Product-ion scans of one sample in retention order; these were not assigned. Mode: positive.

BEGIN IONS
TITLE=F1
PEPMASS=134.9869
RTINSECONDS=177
97.0080 100
125.0026 29
55.9352 15
78.9976 12
72.9377 7
106.9922 6
90.9482 6
107.0491 5
79.0548 5
END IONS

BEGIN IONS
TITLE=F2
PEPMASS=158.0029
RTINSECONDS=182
125.0026 100
97.0080 39
106.9923 24
78.9976 11
55.9352 9
112.0758 7
146.9611 5
84.0450 5
112.1122 5
128.9510 5
END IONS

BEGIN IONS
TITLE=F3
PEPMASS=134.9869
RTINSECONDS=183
97.0080 100
125.0026 28
55.9352 17
78.9975 12
72.9378 9
107.0494 7
90.9481 7
125.9609 6
106.9922 6
93.0701 5
79.0549 5
END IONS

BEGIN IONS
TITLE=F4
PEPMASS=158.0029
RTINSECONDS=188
125.0026 100
97.0080 37
106.9922 26
78.9976 10
55.9352 10
112.0757 6
111.9687 5
146.9611 5
153.9557 4
112.1122 4
128.9508 4
END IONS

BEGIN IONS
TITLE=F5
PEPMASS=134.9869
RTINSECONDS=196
97.0080 100
125.0025 27
55.9352 18
78.9976 13
72.9378 9
125.9610 7
90.9482 7
107.0493 6
106.9924 6
79.0548 5
93.0703 4
END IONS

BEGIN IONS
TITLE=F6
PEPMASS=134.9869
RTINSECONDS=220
97.0080 100
125.0026 27
55.9352 17
78.9976 12
72.9377 8
90.9481 8
107.0494 6
106.9923 6
125.9611 6
79.0547 5
END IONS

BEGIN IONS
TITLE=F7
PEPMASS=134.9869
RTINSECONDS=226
97.0080 100
125.0025 26
55.9352 18
78.9976 12
72.9378 9
90.9481 7
107.0493 6
125.9609 5
106.9923 5
93.0703 4
END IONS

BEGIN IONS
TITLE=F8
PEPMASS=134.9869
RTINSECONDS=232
97.0080 100
125.0026 28
55.9352 19
78.9976 11
72.9378 7
125.9611 7
90.9481 7
106.9923 5
107.0493 5
79.0549 4
END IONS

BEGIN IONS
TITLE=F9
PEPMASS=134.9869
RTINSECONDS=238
97.0080 100
125.0025 25
55.9352 16
78.9976 13
72.9377 8
90.9482 8
107.0493 6
125.9609 6
106.9925 5
107.9508 4
END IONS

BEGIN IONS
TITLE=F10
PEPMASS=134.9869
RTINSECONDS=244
97.0080 100
125.0026 30
55.9352 17
78.9976 12
72.9378 9
125.9613 6
90.9481 6
107.0495 6
106.9920 5
END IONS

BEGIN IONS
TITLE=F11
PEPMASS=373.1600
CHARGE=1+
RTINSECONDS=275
152.0704 100
373.1599 70
328.1021 13
110.0603 10
END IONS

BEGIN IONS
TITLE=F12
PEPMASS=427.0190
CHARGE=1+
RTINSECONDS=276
381.0132 100
265.0030 33
134.0599 25
278.0100 18
109.0525 14
100.1123 12
241.0031 11
180.9821 10
223.9996 10
292.9979 9
234.9928 7
222.9925 6
277.0027 5
55.9351 5
294.0048 5
152.0706 5
END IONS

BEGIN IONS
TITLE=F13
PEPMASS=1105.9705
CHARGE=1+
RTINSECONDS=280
140.0164 100
271.0742 98
182.0268 39
208.0425 26
835.9014 16
166.0321 14
602.9115 5
1105.9681 4
END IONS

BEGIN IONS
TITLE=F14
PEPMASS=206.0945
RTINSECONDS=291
189.0738 100
147.0634 53
146.0599 15
119.0686 12
145.0842 11
160.0951 8
118.0655 7
133.0842 5
171.0634 5
END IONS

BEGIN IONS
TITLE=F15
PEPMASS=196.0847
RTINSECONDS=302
139.0701 100
138.0661 41
111.0749 13
110.0716 12
69.0455 4
END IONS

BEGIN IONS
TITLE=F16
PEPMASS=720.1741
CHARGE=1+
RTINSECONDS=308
456.0630 100
126.0120 19
125.0042 17
167.0272 13
156.0227 12
112.0218 9
396.0400 9
86.0970 8
184.0732 6
227.0058 6
139.0323 6
455.9993 6
140.0165 5
166.0297 4
144.0222 4
END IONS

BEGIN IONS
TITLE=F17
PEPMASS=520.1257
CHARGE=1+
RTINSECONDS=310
256.0146 100
305.0917 14
264.2682 12
304.0889 6
321.0867 5
END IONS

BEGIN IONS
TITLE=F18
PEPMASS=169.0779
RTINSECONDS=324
87.0922 100
128.9508 11
169.0764 11
146.9611 11
149.0661 8
END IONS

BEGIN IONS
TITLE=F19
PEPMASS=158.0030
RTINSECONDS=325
125.0026 100
97.0080 44
106.9923 23
78.9976 11
148.0184 9
112.1124 5
END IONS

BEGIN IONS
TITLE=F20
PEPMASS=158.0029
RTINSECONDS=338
125.0026 100
97.0080 40
106.9922 26
78.9975 11
148.0182 10
112.1123 5
END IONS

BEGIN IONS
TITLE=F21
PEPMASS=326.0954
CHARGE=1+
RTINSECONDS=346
326.0947 100
207.0914 44
283.0531 33
235.0862 27
221.1070 11
195.0916 9
85.0289 9
278.1283 8
250.1336 8
291.1158 4
198.0373 4
93.0370 4
298.0997 3
183.1012 3
56.0503 3
219.0921 2
END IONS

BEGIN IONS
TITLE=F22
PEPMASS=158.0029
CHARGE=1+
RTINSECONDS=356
125.0026 100
97.0080 39
106.9922 25
78.9976 13
148.0183 12
120.0236 4
END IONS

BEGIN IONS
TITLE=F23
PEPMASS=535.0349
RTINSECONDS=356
535.0347 100
302.9883 53
188.0738 22
348.9763 18
201.9613 16
301.9787 9
183.9519 9
293.9572 5
142.0689 5
68.0501 5
319.9925 4
144.0840 4
278.9880 3
303.0237 3
200.9536 3
277.9800 2
344.0150 2
155.9562 2
END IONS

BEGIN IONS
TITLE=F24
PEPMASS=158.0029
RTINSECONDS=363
125.0026 100
97.0080 40
106.9922 26
148.0184 12
78.9976 11
112.1122 4
120.0237 4
END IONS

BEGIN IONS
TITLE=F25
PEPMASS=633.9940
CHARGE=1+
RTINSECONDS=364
633.9936 100
72.0815 56
58.0659 16
57.0343 3
END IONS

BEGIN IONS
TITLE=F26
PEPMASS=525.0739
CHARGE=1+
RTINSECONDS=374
184.0424 100
480.0155 96
304.0885 52
138.0548 50
400.0587 47
320.0832 21
153.0783 14
316.0889 12
525.0728 8
335.1065 7
122.0599 7
185.0518 6
302.0725 5
169.0184 4
END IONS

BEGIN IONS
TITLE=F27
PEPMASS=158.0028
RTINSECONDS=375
125.0026 100
97.0080 41
106.9922 25
148.0184 12
78.9976 11
120.0236 4
130.0078 4
END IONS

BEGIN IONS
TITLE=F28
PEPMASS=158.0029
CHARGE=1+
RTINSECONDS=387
125.0026 100
97.0080 39
106.9922 23
148.0184 12
78.9976 10
120.0238 4
130.0081 4
END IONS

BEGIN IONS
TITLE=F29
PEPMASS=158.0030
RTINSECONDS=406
125.0027 100
97.0081 41
106.9922 25
148.0184 11
78.9976 11
120.0237 5
55.9352 5
END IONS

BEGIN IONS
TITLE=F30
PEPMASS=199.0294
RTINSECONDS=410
125.0026 100
106.9923 38
158.0027 38
176.0133 37
97.0080 22
74.0971 17
78.9976 9
148.0184 8
128.9508 8
146.9612 7
100.0762 5
130.0080 5
55.9352 4
END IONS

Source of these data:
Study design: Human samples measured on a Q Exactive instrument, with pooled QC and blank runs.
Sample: run type: pooled QC; method: Q Exactive
Dataset: data grenoble-08-06-2020-blabla
